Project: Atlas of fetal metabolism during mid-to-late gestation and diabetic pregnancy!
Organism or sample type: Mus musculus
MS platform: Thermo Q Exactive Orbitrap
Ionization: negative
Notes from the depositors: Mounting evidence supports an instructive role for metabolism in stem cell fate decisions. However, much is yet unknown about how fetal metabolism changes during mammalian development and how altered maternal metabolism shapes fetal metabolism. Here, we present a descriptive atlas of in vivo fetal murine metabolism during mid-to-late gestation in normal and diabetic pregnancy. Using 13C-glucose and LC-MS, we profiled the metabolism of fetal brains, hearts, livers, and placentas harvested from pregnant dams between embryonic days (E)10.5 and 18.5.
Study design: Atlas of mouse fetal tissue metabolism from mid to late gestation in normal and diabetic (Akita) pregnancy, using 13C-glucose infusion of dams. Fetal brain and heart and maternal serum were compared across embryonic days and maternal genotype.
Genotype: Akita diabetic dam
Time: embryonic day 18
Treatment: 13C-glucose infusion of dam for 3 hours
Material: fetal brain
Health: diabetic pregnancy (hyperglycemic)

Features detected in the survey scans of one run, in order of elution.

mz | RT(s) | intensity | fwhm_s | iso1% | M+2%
259.0123 | 518 | 2.3e4 | 22 | - | -
208.9481 | 518 | 2.2e4 | 25 | - | -
88.0026 | 518 | 1.4e4 | 34 | - | -
567.0396 | 521 | 1.7e5 | 16 | - | -
492.0655 | 521 | 1.5e5 | 12 | - | -
708.0587 | 521 | 1.2e5 | 15 | - | -
147.0757 | 521 | 9.8e4 | 31 | - | -
147.0083 | 521 | 9.0e4 | 22 | - | -
464.0466 | 521 | 6.9e4 | 16 | - | -
339.0562 | 521 | 6.8e4 | 19 | - | -
633.0844 | 521 | 6.5e4 | 12 | - | -
191.0460 | 521 | 5.3e4 | 31 | - | -
202.0711 | 521 | 4.6e4 | 28 | - | -
117.0511 | 521 | 4.5e4 | 13 | - | -
190.9887 | 521 | 4.3e4 | 25 | - | -
117.0037 | 521 | 4.2e4 | 16 | - | -
312.0249 | 521 | 3.9e4 | 13 | - | -
310.0090 | 521 | 3.5e4 | 12 | - | -
184.9871 | 521 | 3.4e4 | 35 | - | -
251.0028 | 521 | 3.0e4 | 16 | - | -
421.0382 | 521 | 2.7e4 | 16 | - | -
147.0518 | 521 | 2.6e4 | 19 | - | -
275.0443 | 521 | 2.5e4 | 13 | - | -
249.1490 | 521 | 1.8e4 | 41 | - | -
220.1461 | 521 | 1.7e4 | 31 | - | -
849.0778 | 524 | 7.7e4 | 12 | - | -
323.0769 | 524 | 6.4e4 | 19 | - | -
180.0033 | 524 | 5.0e4 | 15 | - | -
467.0897 | 524 | 4.7e4 | 19 | - | -
223.0450 | 524 | 4.1e4 | 12 | - | -
915.1237 | 524 | 3.7e4 | 19 | - | -
330.0702 | 524 | 3.4e4 | 12 | - | -
350.0486 | 524 | 3.3e4 | 15 | - | -
332.0382 | 524 | 2.8e4 | 12 | - | -
161.9925 | 527 | 1.9e5 | 19 | - | -
141.0076 | 527 | 1.7e5 | 22 | - | -
139.9880 | 527 | 1.3e5 | 22 | - | -
139.9984 | 527 | 1.2e5 | 16 | - | -
398.1294 | 527 | 1.2e5 | 22 | - | -
351.0988 | 527 | 9.6e4 | 25 | - | -
140.0212 | 527 | 9.5e4 | 12 | - | -
140.0191 | 527 | 8.2e4 | 22 | - | -
195.9683 | 527 | 5.9e4 | 19 | - | -
223.9932 | 527 | 5.7e4 | 19 | - | -
172.0239 | 527 | 5.4e4 | 37 | - | -
280.9779 | 527 | 5.3e4 | 13 | - | -
464.0046 | 527 | 4.3e4 | 12 | - | -
318.9772 | 527 | 3.2e4 | 12 | - | -
444.0310 | 530 | 2.3e5 | 19 | - | -
140.0031 | 530 | 1.5e5 | 19 | - | -
340.9966 | 530 | 1.4e5 | 16 | - | -
140.0323 | 530 | 1.4e5 | 16 | - | -
102.0264 | 530 | 1.3e5 | 13 | - | -
183.0282 | 530 | 1.1e5 | 72 | - | -
585.0517 | 530 | 1.0e5 | 12 | - | -
726.0696 | 530 | 9.6e4 | 12 | - | -
488.0578 | 530 | 9.5e4 | 16 | - | -
233.0771 | 530 | 9.2e4 | 19 | - | -
140.0015 | 530 | 8.1e4 | 22 | - | -
148.0232 | 530 | 7.6e4 | 13 | - | -
179.9906 | 530 | 6.2e4 | 22 | - | -
447.0943 | 530 | 5.6e4 | 19 | - | -
161.0077 | 530 | 4.4e4 | 16 | - | -
295.0806 | 530 | 4.1e4 | 16 | - | -
185.0268 | 530 | 3.8e4 | 111 | - | -
78.9762 | 530 | 3.7e4 | 22 | - | -
302.9999 | 530 | 3.6e4 | 12 | - | -
539.1480 | 530 | 3.6e4 | 12 | - | -
407.1063 | 534 | 2.0e5 | 12 | - | -
240.0176 | 534 | 1.6e5 | 22 | - | -
362.0785 | 534 | 1.6e5 | 12 | - | -
260.0883 | 534 | 1.4e5 | 22 | - | -
361.0063 | 534 | 1.2e5 | 12 | - | -
201.0507 | 534 | 1.0e5 | 12 | - | -
398.0515 | 534 | 9.1e4 | 12 | - | -
274.1404 | 534 | 8.8e4 | 18 | - | -
644.1797 | 534 | 7.3e4 | 18 | - | -
276.0830 | 534 | 6.9e4 | 19 | - | -
160.0237 | 534 | 6.8e4 | 19 | - | -
295.9657 | 534 | 6.7e4 | 13 | - | -
210.0328 | 534 | 6.6e4 | 24 | - | -
215.0319 | 534 | 5.0e4 | 12 | - | -
370.0300 | 534 | 4.6e4 | 13 | - | -
238.1271 | 534 | 3.5e4 | 80 | - | -
503.1606 | 537 | 2.2e5 | 28 | 21 | -
297.9547 | 537 | 2.1e5 | 15 | - | -
136.0226 | 537 | 2.1e5 | 12 | - | -
219.9772 | 537 | 2.0e5 | 31 | - | -
303.0940 | 537 | 1.5e5 | 15 | - | -
661.0447 | 537 | 1.5e5 | 12 | - | -
520.0254 | 537 | 1.4e5 | 12 | - | -
342.0561 | 537 | 1.3e5 | 15 | - | -
379.0678 | 537 | 1.2e5 | 18 | - | -
232.0212 | 537 | 1.0e5 | 15 | - | -
231.0267 | 537 | 6.4e4 | 12 | - | -
177.0394 | 537 | 5.5e4 | 34 | - | -
138.9789 | 537 | 5.4e4 | 18 | - | -
448.1121 | 537 | 4.4e4 | 28 | - | -
207.0437 | 537 | 4.2e4 | 15 | - | -
325.1836 | 537 | 3.9e4 | 34 | - | -
325.0768 | 537 | 2.9e4 | 15 | - | -
208.0455 | 537 | 2.8e4 | 44 | - | -
364.0644 | 540 | 2.4e5 | 12 | - | -
259.9701 | 540 | 2.2e5 | 18 | - | -
179.0460 | 540 | 2.2e5 | 18 | - | -
291.0118 | 540 | 2.2e5 | 15 | - | -
618.0022 | 540 | 2.0e5 | 12 | - | -
394.0665 | 540 | 1.7e5 | 31 | - | -
96.9933 | 540 | 1.7e5 | 31 | - | -
179.0619 | 540 | 1.7e5 | 22 | - | -
400.9887 | 540 | 1.6e5 | 18 | - | -
252.9236 | 540 | 1.5e5 | 28 | - | -
445.0164 | 540 | 1.5e5 | 15 | - | -
476.9835 | 540 | 1.5e5 | 12 | - | -
715.9791 | 540 | 1.3e5 | 12 | - | -
179.0230 | 540 | 1.3e5 | 18 | - | -
103.0023 | 540 | 1.3e5 | 21 | - | -
336.0690 | 540 | 1.1e5 | 18 | - | -
400.0408 | 540 | 1.1e5 | 21 | - | -
420.0207 | 540 | 1.0e5 | 12 | - | -
300.9778 | 540 | 1.0e5 | 15 | - | -
396.0820 | 540 | 9.4e4 | 21 | - | -
498.9668 | 540 | 7.7e4 | 12 | - | -
234.9129 | 540 | 7.4e4 | 18 | - | -
122.9055 | 540 | 6.4e4 | 18 | - | -
176.9420 | 540 | 6.0e4 | 12 | - | -
547.1667 | 540 | 5.9e4 | 12 | - | -
270.9855 | 540 | 5.5e4 | 18 | - | -
287.9942 | 540 | 5.5e4 | 22 | - | -
252.0385 | 540 | 5.5e4 | 25 | - | -
139.0057 | 540 | 4.0e4 | 28 | - | -
205.0514 | 540 | 3.3e4 | 22 | - | -
157.0492 | 540 | 3.0e4 | 283 | - | -
96.9435 | 543 | 2.5e5 | 12 | - | -
195.0185 | 543 | 2.3e5 | 15 | - | -
357.9466 | 543 | 2.3e5 | 18 | - | -
96.9783 | 543 | 2.2e5 | 28 | - | -
194.9738 | 543 | 2.2e5 | 22 | - | -
96.9567 | 543 | 2.1e5 | 9 | - | -
220.8828 | 543 | 1.9e5 | 18 | - | -
140.9160 | 543 | 1.8e5 | 22 | - | -
96.9715 | 543 | 1.5e5 | 19 | - | -
163.0236 | 543 | 1.5e5 | 31 | - | -
261.0374 | 543 | 1.4e5 | 15 | - | -
439.0847 | 543 | 1.4e5 | 18 | - | -
264.0390 | 543 | 1.2e5 | 22 | - | -
201.0370 | 543 | 1.2e5 | 25 | - | -
574.9601 | 543 | 1.2e5 | 12 | - | -
318.9883 | 543 | 1.2e5 | 18 | - | -
125.0230 | 543 | 1.0e5 | 22 | - | -
672.9370 | 543 | 8.9e4 | 12 | - | -
225.0607 | 543 | 8.8e4 | 25 | - | -
431.0353 | 543 | 8.8e4 | 12 | - | -
601.1373 | 543 | 8.3e4 | 15 | - | -
175.9455 | 543 | 8.2e4 | 18 | - | -
239.0763 | 543 | 8.0e4 | 18 | - | -
206.0659 | 543 | 8.0e4 | 28 | - | -
335.1007 | 543 | 7.8e4 | 18 | - | -
176.9979 | 543 | 7.5e4 | 15 | - | -
235.0129 | 543 | 7.4e4 | 25 | - | -
440.0330 | 543 | 7.3e4 | 15 | - | -
176.9594 | 543 | 7.3e4 | 12 | - | -
219.0353 | 543 | 7.2e4 | 28 | - | -
336.9992 | 543 | 6.9e4 | 15 | - | -
141.0177 | 543 | 6.6e4 | 22 | - | -
96.9550 | 543 | 5.8e4 | 28 | - | -
96.9629 | 543 | 5.6e4 | 28 | - | -
210.0069 | 543 | 5.0e4 | 18 | - | -
259.1331 | 543 | 4.7e4 | 22 | - | -
449.0759 | 543 | 4.2e4 | 12 | - | -
245.0270 | 543 | 3.4e4 | 25 | - | -
158.9241 | 546 | 2.3e5 | 15 | - | -
263.0354 | 546 | 2.2e5 | 25 | - | -
98.9724 | 546 | 1.9e5 | 22 | - | -
398.9547 | 546 | 1.7e5 | 15 | - | -
433.9414 | 546 | 1.6e5 | 15 | - | -
272.9235 | 546 | 1.6e5 | 22 | - | -
203.0662 | 546 | 1.5e5 | 22 | - | -
179.1168 | 546 | 1.4e5 | 34 | - | -
178.9390 | 546 | 1.3e5 | 15 | - | -
308.0569 | 546 | 1.2e5 | 34 | - | -
362.9955 | 546 | 1.2e5 | 22 | - | -
255.9122 | 546 | 1.1e5 | 19 | - | -
179.0877 | 546 | 1.1e5 | 18 | - | -
455.9239 | 546 | 1.1e5 | 19 | - | -
531.9182 | 546 | 1.0e5 | 16 | - | -
523.9973 | 546 | 9.7e4 | 18 | - | -
105.0179 | 546 | 9.2e4 | 34 | - | -
479.0774 | 546 | 7.7e4 | 12 | - | -
256.9096 | 546 | 7.7e4 | 19 | - | -
375.0090 | 546 | 7.2e4 | 15 | - | -
268.9828 | 546 | 6.7e4 | 15 | - | -
256.9168 | 546 | 5.5e4 | 19 | - | -
377.9210 | 546 | 5.3e4 | 22 | - | -
311.1681 | 546 | 4.9e4 | 34 | - | -
137.9391 | 546 | 4.6e4 | 25 | - | -
219.0478 | 546 | 3.4e4 | 22 | - | -
379.9287 | 546 | 2.6e4 | 19 | - | -
560.1389 | 549 | 2.4e5 | 19 | 23 | -
299.0143 | 549 | 2.4e5 | 31 | - | -
352.8894 | 549 | 2.4e5 | 22 | - | -
96.9575 | 549 | 2.3e5 | 19 | - | -
133.0170 | 549 | 1.8e5 | 19 | - | -
396.9908 | 549 | 1.6e5 | 25 | - | -
294.9269 | 549 | 1.6e5 | 19 | - | -
133.0061 | 549 | 1.5e5 | 28 | - | -
194.9782 | 549 | 1.3e5 | 12 | - | -
96.9799 | 549 | 1.2e5 | 15 | - | -
135.9437 | 549 | 1.0e5 | 28 | - | -
96.9709 | 549 | 9.0e4 | 22 | - | -
280.0127 | 549 | 7.8e4 | 28 | - | -
134.0351 | 549 | 7.7e4 | 25 | - | -
382.9949 | 549 | 7.6e4 | 16 | - | -
134.0206 | 549 | 7.5e4 | 19 | - | -
225.9841 | 549 | 7.1e4 | 19 | - | -
457.9850 | 549 | 6.4e4 | 12 | - | -
238.9763 | 552 | 2.5e5 | 19 | 24 | -
276.0245 | 552 | 2.3e5 | 12 | - | -
316.9534 | 552 | 2.1e5 | 19 | 24 | -
412.8814 | 552 | 2.0e5 | 22 | - | -
178.9895 | 552 | 1.6e5 | 22 | - | -
274.0249 | 552 | 1.4e5 | 12 | - | -
118.0123 | 552 | 1.3e5 | 15 | - | -
314.8794 | 552 | 1.3e5 | 25 | - | -
194.8713 | 552 | 1.2e5 | 22 | - | -
543.0285 | 552 | 1.1e5 | 19 | - | -
414.8448 | 552 | 1.0e5 | 16 | - | -
432.8554 | 552 | 8.4e4 | 19 | - | -
182.9549 | 552 | 8.3e4 | 62 | - | -
512.8214 | 552 | 7.9e4 | 19 | - | -
510.8587 | 552 | 6.4e4 | 13 | - | -
496.9312 | 552 | 6.3e4 | 19 | - | -
738.9821 | 552 | 5.9e4 | 13 | - | -
418.9728 | 552 | 5.7e4 | 16 | - | -
308.9913 | 552 | 5.7e4 | 15 | - | -
72.9916 | 552 | 5.5e4 | 28 | - | -
401.0285 | 552 | 5.4e4 | 15 | - | -
315.9571 | 552 | 4.7e4 | 16 | - | -
72.0158 | 552 | 4.7e4 | 16 | - | -
412.8686 | 552 | 4.2e4 | 22 | - | -
393.0432 | 552 | 4.0e4 | 16 | - | -
504.0098 | 552 | 3.6e4 | 19 | - | -
299.0015 | 552 | 3.2e4 | 13 | - | -
378.0139 | 552 | 2.5e4 | 16 | - | -
390.0191 | 555 | 2.1e5 | 19 | - | -
484.9856 | 555 | 1.7e5 | 16 | 24 | -
134.0324 | 555 | 1.5e5 | 22 | - | -
171.9996 | 555 | 1.5e5 | 15 | - | -
133.9757 | 555 | 1.5e5 | 25 | - | -
133.0040 | 555 | 1.4e5 | 19 | - | -
182.9351 | 555 | 1.2e5 | 66 | - | -
391.0225 | 555 | 1.2e5 | 19 | 42 | -
416.9652 | 555 | 1.1e5 | 22 | - | -
134.0215 | 555 | 1.0e5 | 19 | - | -
133.0212 | 555 | 9.5e4 | 25 | - | -
134.9779 | 555 | 9.4e4 | 19 | - | -
294.0491 | 555 | 8.7e4 | 19 | - | -
135.0366 | 555 | 7.4e4 | 19 | - | -
519.0507 | 555 | 6.7e4 | 22 | 39 | -
549.0610 | 555 | 6.6e4 | 13 | - | -
378.9805 | 555 | 6.4e4 | 19 | - | -
261.0069 | 555 | 6.3e4 | 22 | - | -
198.9167 | 555 | 6.2e4 | 31 | - | -
394.8454 | 555 | 5.2e4 | 22 | - | -
114.9694 | 555 | 4.8e4 | 19 | - | -
476.9573 | 555 | 4.8e4 | 16 | - | -
115.0152 | 555 | 4.3e4 | 19 | - | -
312.9769 | 555 | 4.0e4 | 22 | - | -
184.9320 | 555 | 3.9e4 | 73 | - | -
406.0332 | 555 | 3.8e4 | 19 | - | -
184.8935 | 555 | 3.5e4 | 57 | - | -
293.0459 | 558 | 2.2e5 | 19 | - | -
349.0210 | 558 | 1.5e5 | 22 | 28 | -
133.9742 | 558 | 1.3e5 | 16 | - | -
417.0198 | 558 | 1.2e5 | 16 | - | -
336.8864 | 558 | 5.5e4 | 19 | - | -
505.0398 | 558 | 5.0e4 | 12 | - | -
236.9874 | 558 | 4.7e4 | 22 | - | -
252.9725 | 558 | 3.9e4 | 12 | - | -
295.0525 | 558 | 3.8e4 | 19 | - | -
475.0294 | 558 | 3.7e4 | 12 | - | -
348.0246 | 558 | 3.6e4 | 12 | - | -
356.8608 | 558 | 2.9e4 | 16 | - | -
152.5334 | 558 | 2.5e4 | 42 | - | -
232.9788 | 558 | 2.4e4 | 39 | - | -
132.9978 | 561 | 1.7e5 | 22 | - | -
377.0118 | 561 | 1.4e5 | 19 | - | -
535.0357 | 561 | 1.0e5 | 19 | 21 | -
497.0537 | 561 | 7.7e4 | 16 | - | -
182.9553 | 561 | 7.6e4 | 66 | - | -
135.0699 | 561 | 6.4e4 | 63 | - | -
207.0913 | 561 | 3.9e4 | 23 | - | -
314.9647 | 561 | 3.0e4 | 19 | - | -
322.0528 | 561 | 3.0e4 | 19 | - | -
94.9892 | 561 | 2.1e4 | 32 | - | -
423.0216 | 564 | 1.2e5 | 16 | - | -
135.0449 | 564 | 9.4e4 | 26 | - | -
346.9470 | 564 | 8.4e4 | 23 | - | -
390.9538 | 564 | 5.5e4 | 26 | - | -
307.1505 | 564 | 5.3e4 | 41 | - | -
411.9947 | 564 | 5.1e4 | 16 | - | -
328.9364 | 564 | 4.9e4 | 23 | - | -
763.1897 | 564 | 4.3e4 | 19 | - | -
298.0456 | 564 | 3.6e4 | 20 | - | -
135.0049 | 564 | 3.5e4 | 29 | - | -
379.0178 | 564 | 3.4e4 | 23 | - | -
426.9128 | 564 | 3.0e4 | 16 | - | -
364.9574 | 564 | 2.7e4 | 16 | - | -
289.1148 | 568 | 2.0e5 | 16 | 32 | 15
415.0358 | 568 | 1.9e5 | 19 | - | -
282.0198 | 568 | 1.8e5 | 20 | 39 | -
134.9864 | 568 | 8.5e4 | 32 | - | -
196.0118 | 568 | 5.1e4 | 16 | - | -
206.9343 | 568 | 4.6e4 | 23 | - | -
304.9815 | 568 | 4.6e4 | 26 | - | -
283.0229 | 568 | 4.3e4 | 16 | - | -
387.0915 | 568 | 3.1e4 | 13 | - | -
587.0289 | 568 | 2.9e4 | 16 | - | -
242.0332 | 568 | 2.8e4 | 16 | - | -
228.9958 | 568 | 1.9e4 | 23 | - | -
126.0296 | 568 | 1.7e4 | 23 | - | -
603.9642 | 571 | 2.4e5 | 20 | 16 | -
152.9849 | 571 | 1.7e5 | 23 | - | -
182.8984 | 571 | 1.0e5 | 53 | - | -
723.9113 | 571 | 7.5e4 | 16 | - | -
206.9800 | 571 | 4.9e4 | 26 | - | -
293.9685 | 571 | 4.3e4 | 20 | - | -
283.5248 | 571 | 3.6e4 | 16 | - | -
546.5012 | 571 | 3.5e4 | 13 | - | -
506.1055 | 571 | 3.1e4 | 20 | - | -
184.9535 | 571 | 2.5e4 | 49 | - | -
207.0943 | 571 | 2.3e4 | 20 | - | -
516.9716 | 574 | 2.3e5 | 17 | 44 | -
264.4730 | 574 | 2.2e5 | 26 | 16 | -
152.0009 | 574 | 1.8e5 | 20 | - | -
625.9311 | 574 | 1.8e5 | 23 | 34 | 18
500.9708 | 574 | 1.7e5 | 20 | 13 | -
252.4901 | 574 | 1.5e5 | 23 | - | -
609.0868 | 574 | 7.8e4 | 17 | - | -
182.9959 | 574 | 6.6e4 | 29 | - | -
565.9598 | 574 | 6.4e4 | 20 | 43 | -
576.9468 | 574 | 5.8e4 | 17 | 51 | -
647.9150 | 574 | 4.8e4 | 20 | - | -
323.0278 | 574 | 4.7e4 | 17 | - | -
200.9928 | 574 | 4.3e4 | 13 | - | -
465.4747 | 574 | 4.3e4 | 17 | - | -
135.0329 | 574 | 4.2e4 | 32 | - | -
707.0637 | 574 | 3.7e4 | 13 | - | -
641.9113 | 574 | 3.5e4 | 20 | - | -
523.0561 | 574 | 3.2e4 | 13 | - | -
428.0266 | 574 | 3.1e4 | 17 | - | -
310.9879 | 574 | 3.0e4 | 26 | - | -
135.0497 | 574 | 2.8e4 | 20 | - | -
535.9454 | 574 | 2.7e4 | 17 | - | -
645.9214 | 574 | 2.6e4 | 20 | - | -
126.4977 | 574 | 2.5e4 | 14 | - | -
294.0146 | 574 | 2.5e4 | 16 | - | -
424.9765 | 574 | 2.3e4 | 17 | - | -
524.9604 | 574 | 2.3e4 | 17 | - | -
631.0569 | 574 | 2.3e4 | 14 | - | -
442.9742 | 574 | 2.1e4 | 14 | - | -
182.9438 | 574 | 1.9e4 | 36 | - | -
79.9556 | 574 | 1.8e4 | 17 | - | -
338.9879 | 578 | 1.3e5 | 20 | - | -
182.9379 | 578 | 1.0e5 | 23 | - | -
543.9332 | 578 | 8.9e4 | 23 | - | -
271.9995 | 578 | 8.7e4 | 17 | - | -
536.0677 | 578 | 7.8e4 | 20 | - | -
449.0327 | 578 | 7.6e4 | 20 | - | -
570.9621 | 578 | 7.5e4 | 20 | 25 | -
276.9803 | 578 | 7.3e4 | 20 | - | -
545.9668 | 578 | 7.2e4 | 20 | 29 | -
284.9777 | 578 | 7.0e4 | 20 | 29 | -
549.9371 | 578 | 6.7e4 | 26 | 24 | -
460.0264 | 578 | 6.2e4 | 20 | - | -
480.9708 | 578 | 6.0e4 | 17 | - | -
180.5206 | 578 | 5.0e4 | 17 | - | -
506.0176 | 578 | 5.0e4 | 17 | - | -
528.4579 | 578 | 4.8e4 | 20 | - | -
135.0233 | 578 | 4.5e4 | 39 | - | -
583.9641 | 578 | 3.2e4 | 20 | - | -
384.0319 | 578 | 2.9e4 | 16 | - | -
392.9028 | 578 | 2.8e4 | 23 | - | -
182.9800 | 578 | 2.4e4 | 46 | - | -
241.2167 | 578 | 1.8e4 | 202 | - | -
114.9567 | 578 | 1.7e4 | 241 | - | -
317.0984 | 581 | 1.3e5 | 16 | - | -
501.0406 | 581 | 7.5e4 | 16 | - | -
415.0751 | 581 | 5.0e4 | 13 | - | -
349.0532 | 581 | 4.8e4 | 39 | - | -
175.0349 | 581 | 4.6e4 | 16 | - | -
456.0210 | 581 | 4.5e4 | 14 | - | -
663.0239 | 581 | 3.6e4 | 29 | - | -
178.9022 | 581 | 2.9e4 | 55 | - | -
398.9545 | 581 | 2.7e4 | 13 | - | -
121.0394 | 581 | 2.3e4 | 225 | - | -
748.0540 | 581 | 2.1e4 | 16 | - | -
252.9917 | 581 | 1.9e4 | 17 | - | -
467.0433 | 584 | 1.7e5 | 16 | 23 | -
393.0069 | 584 | 9.9e4 | 19 | - | -
